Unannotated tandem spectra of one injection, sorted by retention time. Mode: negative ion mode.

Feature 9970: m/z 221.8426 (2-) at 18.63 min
(60.945, 6),(145.899, 7),(161.893, 10),(162.839, 23),(176.837, 11),(177.034, 8),(184.877, 5),(186.873, 8),(202.887, 7),(203.832, 13),(203.876, 5),(204.884, 9),(221.842, 999)

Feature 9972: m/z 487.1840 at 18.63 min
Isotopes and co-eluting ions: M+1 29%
(56.028, 104),(73.040, 798),(217.252, 637),(259.107, 999),(287.141, 98),(487.185, 641)

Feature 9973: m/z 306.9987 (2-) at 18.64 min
(53.873, 19),(57.901, 20),(60.169, 20),(60.593, 28),(66.615, 20),(88.170, 19),(112.280, 20),(130.983, 34),(161.841, 23),(164.995, 26),(214.928, 36),(218.950, 49),(218.975, 38),(240.987, 33),(266.989, 58),(286.992, 291),(306.999, 999),(329.573, 19)

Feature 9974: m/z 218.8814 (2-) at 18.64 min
(60.592, 202),(61.987, 559),(108.990, 146),(127.870, 293),(129.867, 463),(132.990, 208),(142.897, 347),(157.885, 192),(158.892, 420),(160.841, 486),(161.856, 215),(170.987, 429),(172.883, 370),(174.990, 999),(175.036, 237),(178.993, 372),(181.897, 152),(184.877, 362),(190.992, 280),(198.981, 552),(199.000, 412),(201.835, 714),(201.880, 289)

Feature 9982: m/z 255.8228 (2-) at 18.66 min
(215.937, 26),(219.846, 999)

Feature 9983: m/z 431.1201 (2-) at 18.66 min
(60.622, 143),(60.625, 97),(63.771, 81),(152.995, 143),(160.118, 82),(173.058, 456),(190.646, 85),(199.037, 599),(218.077, 507),(222.542, 87),(231.075, 999),(301.701, 119),(358.621, 85),(370.994, 100),(390.997, 126),(407.287, 96),(411.004, 494),(426.116, 91),(431.121, 186)

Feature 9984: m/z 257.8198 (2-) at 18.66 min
(219.846, 464),(221.843, 999),(257.820, 22)

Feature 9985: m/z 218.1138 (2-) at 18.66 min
(127.870, 999),(128.878, 79),(158.893, 23),(159.860, 311),(172.867, 29),(174.990, 30),(181.897, 92),(216.502, 102)

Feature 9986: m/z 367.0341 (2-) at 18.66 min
(57.268, 109),(60.706, 135),(60.709, 245),(96.557, 144),(143.528, 122),(166.967, 117),(216.493, 970),(216.518, 251),(259.392, 137),(279.026, 210),(294.581, 113),(306.998, 187),(307.485, 121),(327.007, 670),(347.013, 999),(376.032, 126)

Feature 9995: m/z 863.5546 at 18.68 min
(60.943, 999),(60.946, 420),(119.030, 370),(213.013, 663),(228.925, 456),(313.164, 408),(702.456, 621),(702.571, 495),(839.525, 454)

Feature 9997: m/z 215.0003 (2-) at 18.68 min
(56.888, 26),(60.644, 27),(60.646, 46),(61.715, 21),(61.988, 27),(71.118, 25),(90.806, 21),(91.654, 20),(122.894, 58),(125.872, 999),(126.204, 23),(126.880, 73),(128.995, 48),(142.149, 21),(153.128, 36),(157.863, 308),(158.987, 24),(159.043, 48),(166.992, 102),(170.871, 38),(170.946, 26),(182.859, 187),(186.898, 36),(194.988, 146),(195.007, 33),(197.118, 30),(217.549, 98),(217.972, 21)

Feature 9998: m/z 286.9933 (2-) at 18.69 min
(50.146, 21),(59.024, 22),(60.644, 34),(217.553, 119),(230.912, 21),(236.996, 64),(246.999, 29),(266.984, 124),(286.993, 999),(305.003, 42)

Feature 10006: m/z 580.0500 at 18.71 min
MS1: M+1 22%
(218.955, 14),(218.979, 10),(295.981, 6),(325.796, 6),(367.036, 84),(471.026, 9),(491.048, 13),(540.041, 7),(559.039, 20),(560.043, 18),(580.050, 999)

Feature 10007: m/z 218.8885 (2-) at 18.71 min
(50.397, 164),(60.592, 251),(61.987, 615),(127.870, 226),(128.870, 283),(129.867, 693),(135.025, 253),(142.897, 328),(157.884, 318),(158.892, 368),(160.842, 263),(161.856, 249),(170.987, 332),(172.883, 280),(174.990, 999),(175.037, 403),(178.993, 427),(184.876, 260),(186.290, 175),(186.888, 227),(190.991, 415),(198.982, 457),(198.999, 468),(201.835, 701),(202.887, 295),(238.911, 186)

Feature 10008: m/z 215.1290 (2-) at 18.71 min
(60.589, 21),(78.918, 25),(122.893, 42),(125.872, 999),(126.880, 80),(128.995, 25),(153.128, 20),(157.863, 293),(159.042, 23),(166.992, 50),(170.871, 48),(182.859, 148),(194.988, 83),(195.005, 25),(215.128, 32),(219.075, 35)

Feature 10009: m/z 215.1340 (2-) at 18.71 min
(61.987, 27),(78.918, 27),(122.893, 38),(125.872, 999),(126.881, 82),(128.995, 20),(157.863, 313),(166.992, 50),(170.870, 32),(182.860, 108),(194.987, 79),(197.118, 22),(219.049, 44),(219.075, 24)

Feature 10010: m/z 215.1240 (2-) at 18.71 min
(78.918, 24),(122.893, 37),(125.872, 999),(126.881, 74),(128.995, 27),(157.863, 298),(159.042, 36),(166.992, 46),(170.870, 44),(182.860, 148),(186.898, 21),(194.987, 87),(219.056, 65)

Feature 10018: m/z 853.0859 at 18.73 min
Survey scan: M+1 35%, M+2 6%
(60.943, 135),(76.929, 70),(213.015, 148),(361.979, 92),(702.339, 169),(853.086, 999)

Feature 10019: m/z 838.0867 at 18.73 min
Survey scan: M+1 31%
(60.944, 616),(70.045, 179),(99.136, 274),(212.884, 182),(578.191, 232),(702.395, 360),(838.085, 999)

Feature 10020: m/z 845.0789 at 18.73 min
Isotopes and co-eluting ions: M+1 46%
(60.945, 583),(280.339, 270),(326.241, 299),(443.027, 266),(505.922, 264),(555.238, 261),(702.895, 544),(845.071, 999)

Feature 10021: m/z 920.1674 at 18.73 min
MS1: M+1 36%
(90.965, 311),(102.115, 285),(125.897, 327),(218.951, 999),(218.977, 491),(238.729, 275),(306.115, 250),(379.786, 346),(400.904, 303),(748.271, 295),(920.162, 932)

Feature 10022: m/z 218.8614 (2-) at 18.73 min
(60.592, 283),(61.987, 446),(63.290, 169),(127.870, 347),(128.870, 371),(129.006, 150),(129.866, 670),(132.989, 243),(135.024, 247),(142.898, 246),(154.992, 160),(158.893, 344),(160.842, 516),(161.857, 166),(170.987, 499),(172.883, 388),(174.989, 999),(175.037, 405),(178.993, 508),(184.875, 201),(186.888, 277),(190.991, 221),(198.982, 568),(199.000, 364),(201.835, 871),(201.879, 204)

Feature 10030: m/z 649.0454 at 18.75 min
(60.944, 43),(104.085, 12),(155.048, 12),(213.015, 27),(301.705, 28),(347.011, 27),(367.020, 20),(387.024, 17),(434.027, 20),(435.023, 195),(501.023, 13),(521.028, 14),(541.032, 20),(580.051, 34),(629.042, 43),(649.047, 999)

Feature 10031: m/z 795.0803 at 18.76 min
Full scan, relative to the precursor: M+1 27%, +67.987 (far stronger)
(60.940, 362),(60.944, 346),(60.947, 309),(60.950, 369),(161.049, 271),(240.730, 240),(249.052, 270),(290.295, 259),(321.384, 251),(702.404, 349),(795.079, 999)

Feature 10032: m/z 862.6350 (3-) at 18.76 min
(218.640, 999),(250.255, 234),(271.645, 278),(373.493, 215),(579.876, 247),(789.675, 206)

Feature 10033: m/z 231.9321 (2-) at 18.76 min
(60.944, 131),(84.938, 340),(85.946, 71),(99.925, 902),(100.933, 410),(113.941, 145),(115.920, 734),(116.928, 545),(127.869, 859),(128.878, 107),(129.935, 388),(137.897, 70),(142.944, 343),(143.951, 505),(144.923, 241),(147.946, 181),(157.930, 161),(159.042, 82),(159.859, 224),(175.942, 999),(181.897, 381),(183.893, 149),(185.950, 169),(186.872, 73),(186.934, 563),(187.942, 707),(204.884, 180),(218.923, 123)

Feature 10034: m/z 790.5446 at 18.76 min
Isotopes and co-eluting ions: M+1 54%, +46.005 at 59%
(60.937, 404),(60.941, 999),(61.018, 323),(255.234, 657),(283.268, 495),(327.234, 458),(356.122, 454),(466.771, 338),(539.162, 381),(669.791, 483),(701.887, 444),(743.338, 400)

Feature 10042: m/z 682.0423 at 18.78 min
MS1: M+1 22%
(59.995, 27),(143.011, 196),(213.014, 440),(215.889, 279),(215.915, 61),(229.011, 49),(239.012, 51),(403.033, 40),(452.335, 36),(453.034, 999),(650.053, 90),(682.044, 511)

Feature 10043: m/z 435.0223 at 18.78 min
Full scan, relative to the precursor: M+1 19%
(60.945, 8),(152.995, 18),(174.956, 6),(327.005, 24),(345.016, 5),(347.014, 28),(367.017, 7),(395.008, 8),(415.023, 21),(435.023, 999)

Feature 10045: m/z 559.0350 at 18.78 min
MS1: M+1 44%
(60.945, 41),(88.812, 16),(145.638, 12),(152.960, 12),(212.528, 15),(559.036, 999)

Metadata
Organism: Danio rerio
MS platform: Thermo Q Exactive HF-X Orbitrap
Study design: Lipidomics of skeletal muscle from zebrafish lacking Tango2, a gene mutated in human episodic rhabdomyolysis, compared with wild-type siblings. The study asks how Tango2 deficiency alters glycerolipid composition at the basal state.
Preparation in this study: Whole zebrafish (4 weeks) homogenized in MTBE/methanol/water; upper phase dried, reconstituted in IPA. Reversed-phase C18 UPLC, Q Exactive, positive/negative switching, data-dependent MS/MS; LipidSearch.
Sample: time: 4 weeks; material: muscle; genotype: tango2 mutant; method: reversed phase C18, positive/negative switching, lipidomics
Title: Lipidomics of Tango2 Deficient and Wildtype Zebrafish Muscle Tissue
